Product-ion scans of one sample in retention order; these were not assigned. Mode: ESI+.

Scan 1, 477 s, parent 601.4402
[89.0616,61]
[97.1050,59]
[99.0442,53]
[147.1010,53]
[149.0507,63]
[162.1358,58]
[177.1191,61]
[178.1302,81]
[205.0722,64]
[209.1145,55]
[221.1415,74]
[227.1319,55]
[339.7359,56]
[363.7847,60]
[562.8777,70]
[568.3526,60]
[568.8740,64]
[580.3297,58]
[580.4207,57]
[592.9156,100]
[593.9300,64]
[599.4241,66]

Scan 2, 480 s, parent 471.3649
[89.0590,30]
[109.0629,12]
[133.0876,26]
[155.1429,12]
[163.1474,12]
[188.1424,11]
[221.1365,14]
[232.1278,13]
[276.1784,13]
[291.3096,11]
[301.2393,13]
[322.1400,16]
[333.1895,12]
[351.2045,17]
[351.6966,16]
[420.3597,11]
[438.3473,13]
[454.9460,13]
[461.3627,15]
[463.3230,13]
[469.3702,15]
[471.3705,100]

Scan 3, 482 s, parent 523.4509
[95.0695,7]
[135.1030,5]
[162.0726,5]
[163.1805,7]
[175.1800,5]
[209.1129,9]
[211.1297,20]
[230.1713,6]
[245.1827,6]
[265.1574,5]
[267.1655,17]
[267.2139,6]
[269.1739,5]
[313.3314,8]
[314.3401,5]
[315.3323,5]
[369.4051,5]
[516.7452,5]
[520.4341,5]
[521.4358,42]
[521.4932,12]
[523.4503,100]

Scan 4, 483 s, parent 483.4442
[89.0765,37]
[99.1305,23]
[107.1057,24]
[124.0989,25]
[161.1627,20]
[176.1418,23]
[185.1434,24]
[199.1640,20]
[221.1848,25]
[227.1666,49]
[232.1633,23]
[239.2783,20]
[311.2942,21]
[340.2709,26]
[344.3207,24]
[348.8027,36]
[370.7896,21]
[440.2687,23]
[449.4730,20]
[480.8735,22]
[481.3445,21]
[481.4352,100]

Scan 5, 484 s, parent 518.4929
[107.1021,13]
[107.1199,8]
[121.1202,8]
[125.1176,13]
[171.1328,13]
[181.1906,7]
[189.1481,8]
[227.1674,90]
[228.1713,13]
[239.2789,8]
[243.1662,7]
[245.1809,57]
[246.1857,18]
[313.3272,100]
[314.3315,21]
[377.0440,10]
[461.4288,7]
[481.4352,29]
[482.4386,22]
[483.4496,51]
[484.4541,16]
[516.4739,10]

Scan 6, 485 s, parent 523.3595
[144.1071,1]
[154.0921,2]
[175.0602,1]
[209.0768,2]
[212.0914,2]
[245.1364,1]
[247.1384,1]
[254.1158,1]
[313.2635,1]
[395.3224,1]
[396.6555,1]
[406.1065,1]
[456.9319,1]
[466.3456,1]
[487.3419,1]
[487.4736,1]
[495.5654,2]
[498.2819,2]
[514.3670,2]
[521.3455,18]
[521.4517,2]
[523.3597,100]

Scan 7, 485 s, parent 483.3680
[89.0626,4]
[97.1029,12]
[100.0456,4]
[109.1009,8]
[123.1181,4]
[125.0955,19]
[171.1012,7]
[172.1084,4]
[173.1349,4]
[189.1119,11]
[190.1173,6]
[221.1376,4]
[227.1262,10]
[239.2292,6]
[259.2083,4]
[347.2588,4]
[374.7205,4]
[425.3995,4]
[452.8404,4]
[481.3648,8]
[481.4006,5]
[483.3679,100]

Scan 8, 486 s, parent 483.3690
[89.0571,15]
[95.0900,15]
[109.1015,30]
[125.0973,27]
[126.9483,15]
[161.0946,17]
[171.1165,20]
[201.1483,16]
[206.9382,16]
[225.1103,15]
[227.1378,17]
[229.1436,16]
[307.1891,19]
[368.2916,17]
[368.3603,17]
[381.3011,18]
[383.3284,15]
[384.7348,15]
[409.3546,16]
[435.3640,15]
[481.3667,15]
[483.3714,100]

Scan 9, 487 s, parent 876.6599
[125.0938,50]
[133.0863,47]
[162.9089,43]
[163.1068,49]
[209.1174,51]
[368.2993,59]
[381.2988,100]
[382.2997,48]
[382.4221,50]
[387.2618,45]
[400.4224,43]
[463.0637,45]
[519.3221,74]
[519.3574,64]
[521.3477,91]
[522.3466,88]
[560.2725,46]
[581.2446,51]
[763.3441,44]
[872.6124,46]
[873.5474,44]
[876.6635,59]

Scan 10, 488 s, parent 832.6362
[159.0798,27]
[171.1112,26]
[177.1101,27]
[179.0733,27]
[181.0794,26]
[203.1352,31]
[219.1469,41]
[313.3087,24]
[327.2660,29]
[347.2333,35]
[351.1711,31]
[415.2600,26]
[423.3402,29]
[435.3597,27]
[444.3779,31]
[449.3071,32]
[503.3034,26]
[551.3723,25]
[713.6285,26]
[792.5356,26]
[830.5386,24]
[832.6325,100]

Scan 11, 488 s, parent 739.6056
[89.0590,41]
[133.0880,81]
[135.1144,35]
[139.0713,39]
[184.0771,35]
[214.1144,34]
[226.9521,38]
[250.1672,44]
[253.2043,34]
[259.1702,45]
[262.2581,38]
[283.1664,42]
[330.7601,43]
[356.1545,35]
[381.3044,48]
[382.3083,42]
[411.3665,54]
[455.2767,34]
[549.1666,39]
[701.0873,34]
[737.4677,100]
[737.5247,52]

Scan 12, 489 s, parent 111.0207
[90.5283,47]
[92.9464,49]
[99.5106,47]
[100.5095,87]
[108.5178,100]
[108.7226,15]

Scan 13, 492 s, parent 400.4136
[105.0724,51]
[135.1144,27]
[202.0260,34]
[214.8859,35]
[279.2327,23]
[293.2807,39]
[330.8178,31]
[331.1542,20]
[352.4052,32]
[355.2021,33]
[364.3990,24]
[366.3864,28]
[368.3258,25]
[378.7957,34]
[379.9031,24]
[380.3449,21]
[381.3209,30]
[381.3963,43]
[382.4022,62]
[383.4061,28]
[385.4134,34]
[400.4092,100]

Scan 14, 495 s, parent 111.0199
[96.9933,38]
[97.1539,26]
[99.5129,100]
[100.0100,47]
[108.5197,63]

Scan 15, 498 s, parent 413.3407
[81.0707,32]
[107.0851,28]
[126.0985,28]
[135.1183,50]
[136.0844,38]
[147.1154,28]
[157.1002,33]
[171.1138,32]
[173.0357,31]
[177.1627,47]
[201.1116,45]
[205.1974,27]
[219.1705,31]
[275.2716,32]
[276.2147,36]
[276.2758,33]
[385.3494,57]
[394.4049,49]
[395.3150,29]
[395.4257,33]
[411.3153,37]
[413.3466,100]

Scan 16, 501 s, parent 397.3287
[87.0981,7]
[107.0892,10]
[111.1153,9]
[135.1166,12]
[142.9972,10]
[187.0259,7]
[191.0190,8]
[233.0327,7]
[255.9700,13]
[258.2268,5]
[271.0320,10]
[279.0366,6]
[323.3003,6]
[340.2744,12]
[354.2884,9]
[358.9397,5]
[375.2905,9]
[378.2154,8]
[380.3176,5]
[387.9463,6]
[397.3271,100]

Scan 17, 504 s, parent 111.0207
[100.1692,9]
[100.4718,21]
[108.5190,100]
[109.5202,49]

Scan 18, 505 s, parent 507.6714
[85.1030,8]
[95.0880,6]
[117.0948,10]
[133.0841,10]
[144.0787,6]
[166.0927,11]
[168.1081,7]
[177.1093,8]
[188.1031,6]
[227.1739,6]
[243.1396,6]
[268.2284,6]
[292.8385,8]
[364.2020,6]
[373.2719,6]
[408.7958,7]
[417.9016,7]
[425.3670,6]
[489.3549,7]
[503.7158,6]
[505.3513,100]
[506.0162,7]

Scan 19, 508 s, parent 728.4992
[133.0893,66]
[140.0296,39]
[156.9758,43]
[169.1355,37]
[186.9963,37]
[193.1241,40]
[227.1282,44]
[239.1481,41]
[257.1485,37]
[263.1186,38]
[298.1730,42]
[313.2818,42]
[435.2149,37]
[462.2815,38]
[642.4277,40]
[694.4368,36]
[717.5114,69]
[718.0383,37]
[725.3601,41]
[725.5273,100]
[726.5413,42]
[728.4894,53]

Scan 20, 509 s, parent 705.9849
[117.0927,45]
[122.0641,55]
[133.0854,44]
[144.0787,51]
[181.0875,46]
[184.0741,100]
[198.0897,47]
[203.0192,50]
[215.1281,45]
[232.2174,42]
[276.1521,53]
[283.1866,41]
[321.1347,41]
[335.2586,42]
[347.1521,42]
[353.2531,52]
[382.2318,41]
[447.2072,47]
[672.4312,42]
[703.5068,77]
[703.5735,52]
[705.9868,72]

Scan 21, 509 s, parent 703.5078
[99.1313,41]
[127.1456,40]
[177.1102,52]
[184.0750,99]
[196.0998,38]
[213.1180,37]
[232.0751,36]
[235.0931,67]
[279.1200,43]
[319.2387,36]
[331.1617,38]
[377.6787,51]
[402.2227,37]
[563.5338,36]
[661.9356,37]
[670.4171,43]
[697.6706,62]
[697.9857,45]
[699.9987,39]
[700.4785,49]
[701.5031,95]
[703.4985,100]

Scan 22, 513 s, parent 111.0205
[92.9464,60]
[97.0109,54]
[99.0125,59]
[100.0120,72]
[101.0265,52]
[109.0193,100]

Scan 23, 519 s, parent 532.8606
[117.0924,12]
[133.0853,14]
[145.0827,9]
[166.0909,10]
[177.1473,10]
[232.1320,10]
[237.1468,9]
[249.1183,11]
[277.1607,13]
[277.1872,10]
[313.2669,9]
[377.2138,12]
[380.3144,10]
[381.2920,10]
[381.7929,10]
[385.2539,9]
[395.1811,10]
[521.3677,21]
[521.8669,14]
[522.3834,14]
[530.3783,13]
[532.8585,100]

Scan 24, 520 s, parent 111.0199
[92.9503,76]
[100.0159,100]
[109.0151,81]

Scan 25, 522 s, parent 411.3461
[89.0570,10]
[95.0870,12]
[105.0663,10]
[121.0688,9]
[150.0327,9]
[159.1198,9]
[163.1523,10]
[171.0070,10]
[189.0172,9]
[191.9735,12]
[229.1975,9]
[233.0994,8]
[240.1818,8]
[243.1733,11]
[260.9974,9]
[300.0807,11]
[301.1439,34]
[301.1754,9]
[348.7646,10]
[391.3524,9]
[396.4384,10]
[411.3444,100]

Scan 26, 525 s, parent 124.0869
[108.8512,6]
[124.0874,100]

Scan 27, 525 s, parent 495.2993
[93.0672,14]
[95.0841,12]
[107.0892,17]
[115.1347,16]
[151.0988,13]
[167.1094,15]
[184.8898,12]
[191.1510,13]
[205.1909,16]
[215.1774,15]
[251.0451,16]
[262.0198,17]
[283.1781,16]
[284.1841,18]
[327.2731,12]
[338.9191,15]
[453.3783,16]
[468.2714,14]
[492.5322,12]
[493.3380,14]
[493.4248,16]
[495.2990,100]

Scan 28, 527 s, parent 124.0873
[123.0919,11]
[123.9625,10]
[124.0871,100]
[124.1972,2]
[124.2437,6]

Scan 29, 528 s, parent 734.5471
[90.0675,13]
[100.9886,11]
[115.0900,11]
[143.1068,10]
[184.0719,10]
[211.0972,10]
[211.1463,10]
[217.0451,12]
[227.1950,10]
[274.1934,10]
[378.2470,13]
[389.3030,12]
[435.2855,10]
[456.1939,11]
[609.4294,10]
[633.4470,13]
[717.4579,12]
[723.5143,10]
[731.5267,24]
[732.5281,31]
[732.6042,11]
[734.5493,100]

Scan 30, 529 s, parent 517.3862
[111.9742,29]
[161.0871,30]
[168.9263,29]
[181.1411,33]
[184.8846,22]
[195.1184,27]
[233.0786,29]
[261.1436,46]
[263.1606,34]
[290.8316,29]
[310.8326,22]
[357.0671,23]
[371.2775,21]
[397.3794,89]
[415.1227,30]
[434.7921,32]
[437.3160,27]
[451.3874,25]
[493.3122,27]
[496.4432,29]
[515.3591,100]
[517.3881,58]

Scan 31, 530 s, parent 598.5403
[133.0841,89]
[165.1673,43]
[168.0386,43]
[175.1105,58]
[177.1127,65]
[184.8954,39]
[221.1381,39]
[265.1476,41]
[271.2453,45]
[294.2896,58]
[300.2776,41]
[311.1812,40]
[411.3638,100]
[411.4249,47]
[429.1028,42]
[464.4083,48]
[561.5441,56]
[577.0447,48]
[580.5280,56]
[581.1445,40]
[581.4920,62]
[596.4988,70]

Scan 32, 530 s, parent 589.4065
[133.1025,58]
[140.1166,51]
[184.1058,69]
[211.0943,50]
[214.1495,55]
[250.0699,61]
[254.1988,51]
[267.2266,78]
[293.2096,49]
[306.1241,66]
[307.1998,52]
[313.0708,49]
[321.2702,50]
[333.1707,85]
[334.1676,52]
[346.2527,67]
[381.1056,49]
[403.7273,50]
[414.9647,57]
[451.3535,60]
[586.4365,99]
[587.4208,100]

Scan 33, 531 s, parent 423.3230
[107.0873,19]
[135.1214,16]
[136.0822,14]
[140.1307,16]
[152.9913,14]
[160.9912,15]
[161.0967,13]
[171.1139,14]
[191.1484,13]
[203.1807,15]
[214.2513,18]
[217.2091,17]
[269.2158,16]
[293.1176,13]
[301.2680,19]
[306.2492,16]
[340.8656,16]
[378.7883,14]
[406.3637,18]
[421.2325,14]
[421.3234,23]
[423.3231,100]

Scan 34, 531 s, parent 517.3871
[115.0751,17]
[161.8576,17]
[165.1213,19]
[212.1468,18]
[232.1053,16]
[241.2184,13]
[261.1484,72]
[264.0771,15]
[321.6729,15]
[333.1943,13]
[352.7340,13]
[394.3318,13]
[401.8241,14]
[405.2465,14]
[472.4928,13]
[481.2532,15]
[483.2832,15]
[499.3351,13]
[501.4564,17]
[515.3574,30]
[515.5320,15]
[517.3834,100]

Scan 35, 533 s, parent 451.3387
[106.0774,6]
[111.0399,12]
[111.1196,6]
[149.1187,6]
[161.1097,7]
[173.1613,7]
[179.1080,19]
[179.1504,6]
[216.9278,6]
[265.2477,8]
[290.8279,7]
[293.1582,7]
[367.2089,6]
[405.3019,8]
[406.2994,6]
[407.3365,6]
[410.3445,8]
[426.9637,6]
[427.7058,7]
[449.2523,7]
[449.5515,7]
[451.3401,100]

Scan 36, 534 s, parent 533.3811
[111.0923,3]
[123.1195,4]
[150.0986,4]
[205.1064,3]
[210.1247,4]
[255.2393,4]
[257.2345,3]
[275.1222,3]
[277.1340,3]
[290.2451,4]
[314.2782,4]
[352.8048,5]
[355.3110,3]
[385.3784,4]
[445.5228,4]
[461.3328,4]
[469.3477,4]
[496.3896,5]
[515.4164,4]
[531.3441,4]
[531.3958,5]
[533.3817,100]

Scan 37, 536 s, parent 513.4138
[99.0453,40]
[101.0205,38]
[122.9376,49]
[144.9343,45]
[157.1053,44]
[163.1170,42]
[173.0176,37]
[175.1168,47]
[181.1598,36]
[187.0941,44]
[209.1185,71]
[220.1223,37]
[223.1647,39]
[283.1800,43]
[375.7726,41]
[383.1730,38]
[384.7584,40]
[478.0184,40]
[479.4131,46]
[511.3968,51]
[511.8644,41]
[513.4186,100]

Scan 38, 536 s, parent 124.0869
[82.0618,6]
[124.0868,100]

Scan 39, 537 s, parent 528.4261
[99.0444,66]
[112.1214,71]
[129.0670,63]
[142.9403,91]
[184.8898,65]
[187.1022,77]
[217.1416,70]
[227.1288,70]
[231.0977,66]
[235.2077,88]
[249.2279,68]
[250.0571,71]
[284.1206,68]
[313.2711,100]
[315.2912,76]
[382.4454,71]
[439.3592,71]
[444.3444,85]
[483.3747,72]
[494.3985,65]
[495.4094,68]
[511.3881,77]

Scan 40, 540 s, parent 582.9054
[99.0422,13]
[115.1107,19]
[173.1546,27]
[177.1128,19]
[195.1411,15]
[207.1270,14]
[214.1620,17]
[227.2427,14]
[243.1768,41]
[255.1694,15]
[272.1920,27]
[273.6996,13]
[301.2173,15]
[310.2699,15]
[311.2203,15]
[328.2899,30]
[328.3350,14]
[371.2375,15]
[566.5184,16]
[579.9261,29]
[580.4171,45]
[582.9044,100]

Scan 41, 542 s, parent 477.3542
[111.0588,13]
[147.0142,12]
[151.1172,17]
[161.1022,13]
[168.9494,22]
[176.1538,12]
[179.1851,14]
[197.2009,14]
[215.1776,11]
[223.1142,13]
[223.2063,14]
[227.1499,19]
[260.8886,13]
[273.2460,16]
[362.7428,11]
[368.2116,16]
[370.8178,14]
[442.3772,16]
[459.3879,16]
[475.3781,12]
[475.8172,23]
[477.3569,100]

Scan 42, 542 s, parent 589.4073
[95.0880,16]
[133.1024,18]
[162.0878,21]
[162.1358,16]
[173.0960,18]
[175.0947,28]
[179.1798,18]
[247.0454,18]
[263.1645,35]
[287.1815,18]
[323.2900,17]
[333.2051,17]
[349.2776,16]
[421.3304,17]
[421.3916,18]
[425.0396,17]
[426.7093,16]
[559.4307,18]
[569.4338,17]
[586.4181,17]
[587.4158,44]
[589.4045,100]

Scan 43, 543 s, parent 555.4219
[96.9209,30]
[101.0825,30]
[108.0894,30]
[125.0583,28]
[125.0938,38]
[139.1183,41]
[191.1758,28]
[223.1469,42]
[227.1295,30]
[227.1525,30]
[251.8839,39]
[254.1353,32]
[317.2881,32]
[339.2964,37]
[441.2997,76]
[442.2936,36]
[463.2906,33]
[509.3801,29]
[537.9923,46]
[539.9907,33]
[552.4140,38]
[555.4233,100]

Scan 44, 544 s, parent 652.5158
[117.0923,62]
[119.0997,48]
[139.1089,50]
[145.1018,57]
[175.1500,50]
[189.1204,90]
[233.0755,72]
[234.1512,43]
[245.1089,44]
[256.1772,46]
[267.2053,46]
[299.2381,52]
[313.3874,43]
[319.3027,48]
[370.3510,49]
[383.3674,50]
[393.3465,57]
[411.3608,94]
[429.3699,90]
[602.1974,51]
[650.4501,100]
[650.5316,97]

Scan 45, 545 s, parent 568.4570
[79.0554,38]
[95.0823,43]
[133.0979,41]
[149.1358,38]
[154.0949,44]
[162.1410,38]
[164.9220,96]
[165.9244,41]
[167.1057,59]
[176.0853,48]
[195.1323,42]
[215.1223,40]
[227.1171,39]
[277.1812,100]
[277.2335,41]
[295.1893,89]
[296.1915,43]
[317.1739,41]
[409.3429,59]
[539.4830,47]
[551.3169,44]
[553.4241,47]

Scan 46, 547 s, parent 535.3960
[153.0627,16]
[227.1980,7]
[239.1697,12]
[239.9728,12]
[254.2464,8]
[284.2985,16]
[285.2949,21]
[294.2761,12]
[298.7673,9]
[299.3311,15]
[316.2976,19]
[363.3112,15]
[371.0669,9]
[447.2999,12]
[465.7760,12]
[476.5723,4]
[527.5903,8]
[530.4618,15]
[532.3948,18]
[532.7994,6]
[533.3672,15]
[535.4011,100]

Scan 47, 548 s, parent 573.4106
[121.0985,9]
[123.1205,9]
[165.0930,8]
[165.9166,9]
[186.9526,9]
[187.1266,8]
[207.1012,9]
[212.8973,10]
[213.1091,9]
[233.8955,8]
[278.2934,10]
[287.9938,8]
[302.8111,8]
[317.1727,98]
[318.1730,19]
[322.2184,7]
[384.8672,7]
[472.1209,9]
[527.9862,10]
[528.7319,8]
[554.5698,7]
[573.4119,100]

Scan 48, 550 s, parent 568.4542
[110.1013,39]
[111.0818,37]
[123.0807,36]
[125.0626,49]
[164.9232,37]
[165.0853,42]
[166.9603,45]
[181.0980,35]
[183.1049,66]
[192.9940,38]
[209.1114,59]
[254.1413,41]
[275.1582,60]
[280.2666,35]
[287.1846,39]
[312.2547,46]
[369.2571,39]
[407.3777,35]
[537.0099,36]
[537.4016,49]
[565.4113,100]
[566.4874,53]

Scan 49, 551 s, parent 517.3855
[121.0667,10]
[149.1308,6]
[163.0788,8]
[165.0905,7]
[168.9157,7]
[176.1009,7]
[190.9092,6]
[212.1453,6]
[232.2415,7]
[233.1156,53]
[236.1355,8]
[251.1334,16]
[259.2022,7]
[261.1422,6]
[290.8177,9]
[303.0153,6]
[308.8393,6]
[321.2734,7]
[505.2202,6]
[515.3660,26]
[515.4068,6]
[517.3849,100]

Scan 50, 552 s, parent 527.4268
[109.0982,19]
[133.0840,20]
[142.9434,53]
[173.0959,18]
[175.0762,29]
[190.9002,42]
[244.0392,22]
[287.0702,23]
[289.0947,20]
[305.1819,27]
[353.8098,21]
[461.8239,27]
[467.3857,22]
[487.3733,20]
[509.4157,18]
[510.4213,22]
[511.2753,39]
[512.2824,37]
[525.2817,36]
[525.3767,19]
[525.4158,68]
[527.4266,100]

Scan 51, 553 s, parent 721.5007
[151.1110,31]
[158.9620,36]
[245.2270,29]
[255.2351,42]
[269.2552,30]
[295.1494,30]
[312.8735,33]
[332.2694,29]
[383.1377,32]
[386.3546,30]
[396.3751,34]
[435.2726,31]
[437.2906,36]
[533.3895,38]
[663.4521,53]
[685.4411,43]
[705.6003,34]
[718.5048,30]
[719.4900,65]
[719.5576,53]
[719.6025,32]
[721.4924,100]

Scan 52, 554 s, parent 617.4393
[191.1870,14]
[195.0602,17]
[205.0411,15]
[251.1211,13]
[284.2731,22]
[289.1390,13]
[293.1756,13]
[315.1512,17]
[333.1634,42]
[334.1713,17]
[336.2459,13]
[343.8931,14]
[345.2067,13]
[391.8214,14]
[395.3798,13]
[429.3748,15]
[488.3706,13]
[589.7014,15]
[606.3515,15]
[615.4398,34]
[615.5146,13]
[617.4365,100]

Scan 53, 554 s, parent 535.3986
[121.1019,14]
[180.1498,9]
[193.1215,8]
[194.1367,10]
[198.8656,8]
[251.0392,10]
[262.2520,12]
[279.1965,7]
[336.0674,9]
[363.1664,8]
[367.2817,8]
[406.3720,11]
[433.8144,11]
[469.3821,8]
[497.2808,9]
[501.4210,10]
[517.3800,9]
[518.3345,11]
[532.2352,10]
[533.3044,9]
[533.3824,14]
[535.3970,100]

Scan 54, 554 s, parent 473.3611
[115.0730,14]
[121.0122,19]
[146.8890,27]
[167.1045,17]
[168.0335,19]
[171.0100,13]
[176.1169,17]
[217.1184,15]
[233.1879,15]
[272.2055,15]
[284.8116,12]
[297.2573,21]
[391.3099,19]
[412.4175,15]
[415.2970,18]
[426.7383,21]
[430.4176,20]
[437.1498,15]
[455.3197,19]
[471.3250,22]
[471.3728,15]
[473.3596,100]

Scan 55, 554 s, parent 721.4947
[108.0833,29]
[137.0975,40]
[161.1343,31]
[167.1430,27]
[228.0738,36]
[281.2031,27]
[311.1498,28]
[378.2664,26]
[503.3459,25]
[602.4173,31]
[664.4635,33]
[668.1237,25]
[670.6336,28]
[687.8290,33]
[701.5093,28]
[717.5292,26]
[718.4953,57]
[719.4738,38]
[719.4894,53]
[719.5043,70]
[719.5640,29]
[721.4861,100]

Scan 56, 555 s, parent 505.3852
[83.0571,22]
[156.0929,17]
[225.1262,25]
[234.1938,19]
[248.7828,17]
[262.2487,18]
[270.9966,28]
[320.8642,16]
[341.8096,21]
[346.7894,24]
[353.7916,24]
[366.1396,16]
[381.8123,23]
[412.6799,21]
[422.8132,24]
[425.3391,24]
[471.2666,24]
[477.4146,18]
[489.8215,22]
[499.3443,17]
[502.3612,28]
[505.3858,100]

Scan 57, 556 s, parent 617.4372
[96.9248,33]
[102.0661,37]
[177.1127,35]
[189.1088,32]
[255.2360,33]
[269.2467,35]
[277.1802,44]
[283.2701,42]
[327.3055,42]
[331.1506,35]
[343.2109,35]
[347.2231,39]
[349.2254,32]
[354.1801,32]
[363.2260,53]
[393.3688,37]
[409.3483,54]
[411.3651,48]
[414.3732,33]
[429.3948,34]
[615.4328,66]
[617.4366,100]

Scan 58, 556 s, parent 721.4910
[131.1122,22]
[151.1086,21]
[161.1046,23]
[177.0545,20]
[199.1430,33]
[199.1654,20]
[209.1230,22]
[223.0992,21]
[253.2264,25]
[255.2318,57]
[263.2603,23]
[285.2610,25]
[300.8322,20]
[317.1746,24]
[409.2240,21]
[522.8743,21]
[651.4471,23]
[685.4350,27]
[716.2063,21]
[717.5742,20]
[719.4961,57]
[721.5010,100]

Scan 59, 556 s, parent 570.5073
[80.9526,20]
[154.8459,22]
[167.1479,24]
[199.1664,38]
[209.1115,28]
[223.0963,22]
[226.0007,24]
[245.1523,22]
[250.2458,23]
[252.2670,19]
[264.2690,54]
[267.1938,23]
[278.2901,22]
[299.2654,25]
[328.0792,26]
[347.2518,19]
[534.4839,26]
[539.5095,22]
[540.0135,23]
[552.4897,100]
[553.4968,25]
[568.4405,47]

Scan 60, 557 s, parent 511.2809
[113.0580,23]
[116.9808,26]
[142.9387,100]
[143.9402,18]
[144.9317,36]
[162.9595,27]
[169.0992,25]
[255.2296,20]
[262.2545,22]
[265.9053,19]
[269.8422,19]
[364.7824,27]
[365.3826,30]
[375.7569,20]
[381.3304,19]
[428.8100,19]
[463.3545,25]
[466.3677,20]
[470.3688,19]
[492.2657,19]
[509.3907,26]
[511.2858,22]

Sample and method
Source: Homo sapiens
Acquired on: maXis
Clinical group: psoriasis
Method: C18 reverse phase, ESI positive, maXis
Material: skin swab
Extract: ethanol-water (1:1)
Dataset: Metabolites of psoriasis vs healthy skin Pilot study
